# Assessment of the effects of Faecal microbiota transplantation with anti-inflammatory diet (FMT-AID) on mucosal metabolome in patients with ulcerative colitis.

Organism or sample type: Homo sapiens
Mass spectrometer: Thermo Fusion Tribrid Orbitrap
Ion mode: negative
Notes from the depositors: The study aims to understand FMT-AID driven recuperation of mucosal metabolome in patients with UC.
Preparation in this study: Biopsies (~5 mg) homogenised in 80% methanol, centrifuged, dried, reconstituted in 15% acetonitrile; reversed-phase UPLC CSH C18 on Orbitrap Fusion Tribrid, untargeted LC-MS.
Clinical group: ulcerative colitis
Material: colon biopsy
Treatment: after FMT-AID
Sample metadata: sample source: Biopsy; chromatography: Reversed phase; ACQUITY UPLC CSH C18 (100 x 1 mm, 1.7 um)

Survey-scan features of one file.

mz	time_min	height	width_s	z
329.839	0.38	2.0e4	14	-
130.944	0.38	1.8e4	20	-
359.853	0.38	1.4e4	18	-
311.852	0.38	1.4e4	18	-
377.844	0.38	1.3e4	16	-
213.888	0.38	1.2e4	18	-
421.884	0.38	1.2e4	18	-
324.859	0.38	1.0e4	16	-
385.868	0.38	9.9e3	19	-
105.019	0.41	1.6e5	25	-
160.935	0.41	9.4e4	14	-
114.934	0.41	9.2e4	23	-
118.927	0.41	5.6e4	23	-
309.857	0.41	3.7e4	18	-
322.887	0.41	2.8e4	23	-
356.831	0.41	2.8e4	18	-
101.934	0.41	2.6e4	18	-
159.939	0.41	2.3e4	16	-
237.930	0.41	1.9e4	25	-
283.913	0.41	1.4e4	28	-
143.935	0.41	1.4e4	18	-
161.936	0.41	1.2e4	14	-
379.821	0.41	1.0e4	18	-
134.895	0.44	3.3e4	18	-
113.926	0.44	1.4e4	18	-
98.939	0.44	9.6e3	18	-
91.005	0.47	8.3e4	9	-
246.887	0.47	3.8e4	23	-
91.005	0.47	3.5e4	19	-
91.013	0.47	3.5e4	28	-
116.921	0.47	2.7e4	18	-
215.869	0.47	2.5e4	21	-
91.006	0.47	1.9e4	9	-
148.950	0.49	1.1e5	7	-
225.897	0.49	8.7e4	20	-
188.989	0.49	8.5e4	7	-
304.914	0.49	8.2e4	9	-
210.940	0.49	7.2e4	7	-
102.989	0.49	6.5e4	7	-
264.928	0.49	6.2e4	7	-
197.902	0.49	5.0e4	18	-
232.922	0.49	3.4e4	7	-
135.902	0.49	2.0e4	18	-
199.900	0.49	1.7e4	7	-
178.978	0.52	1.4e5	7	-
424.909	0.52	1.4e5	7	-
114.989	0.52	7.3e4	9	-
206.973	0.52	6.5e4	7	-
440.885	0.52	5.5e4	9	-
396.886	0.55	1.3e5	5	-
326.901	0.55	1.2e5	5	-
258.918	0.55	9.2e4	9	-
173.007	0.55	8.2e4	9	-
142.996	0.58	1.6e5	7	-
112.983	0.58	4.6e4	7	-
158.970	0.58	2.6e4	7	-
366.868	0.61	1.6e5	5	-
298.880	0.61	8.5e4	5	-
157.012	0.61	8.3e4	7	-
243.966	0.67	1.4e5	5	-
125.007	0.67	1.3e5	7	-
339.063	0.67	1.1e5	7	-
188.023	0.70	1.5e5	7	-
71.014	0.70	1.4e5	11	-
124.010	0.70	1.4e5	7	-
114.020	0.70	1.3e5	7	-
124.009	0.70	8.9e4	7	-
131.035	0.70	8.2e4	11	-
286.060	0.70	7.8e4	7	-
187.042	0.70	7.5e4	9	-
123.985	0.73	1.6e5	7	-
193.989	0.73	1.5e5	11	-
275.055	0.73	1.3e5	9	-
261.023	0.73	1.2e5	7	-
289.116	0.73	1.2e5	9	-
282.003	0.73	1.2e5	5	-
159.939	0.73	1.2e5	9	-
145.031	0.73	1.1e5	9	-
291.049	0.73	1.1e5	9	-
210.065	0.73	1.1e5	9	-
282.999	0.73	1.1e5	7	-
139.001	0.73	9.5e4	5	-
204.943	0.73	9.4e4	7	-
173.538	0.73	8.7e4	14	-
106.971	0.73	8.4e4	7	-
308.065	0.73	8.3e4	9	-
161.936	0.73	6.7e4	7	-
115.021	0.73	4.9e4	9	-
175.042	0.76	1.6e5	7	-
96.987	0.76	1.6e5	30	-
309.063	0.76	1.4e5	9	-
85.029	0.76	1.4e5	16	-
233.078	0.76	1.4e5	7	-
216.020	0.76	1.2e5	7	-
305.030	0.76	1.2e5	11	-
258.039	0.76	1.1e5	16	-
379.070	0.76	8.4e4	5	-
98.984	0.76	7.0e4	26	-
314.993	0.79	1.7e5	9	-
364.985	0.79	1.5e5	7	-
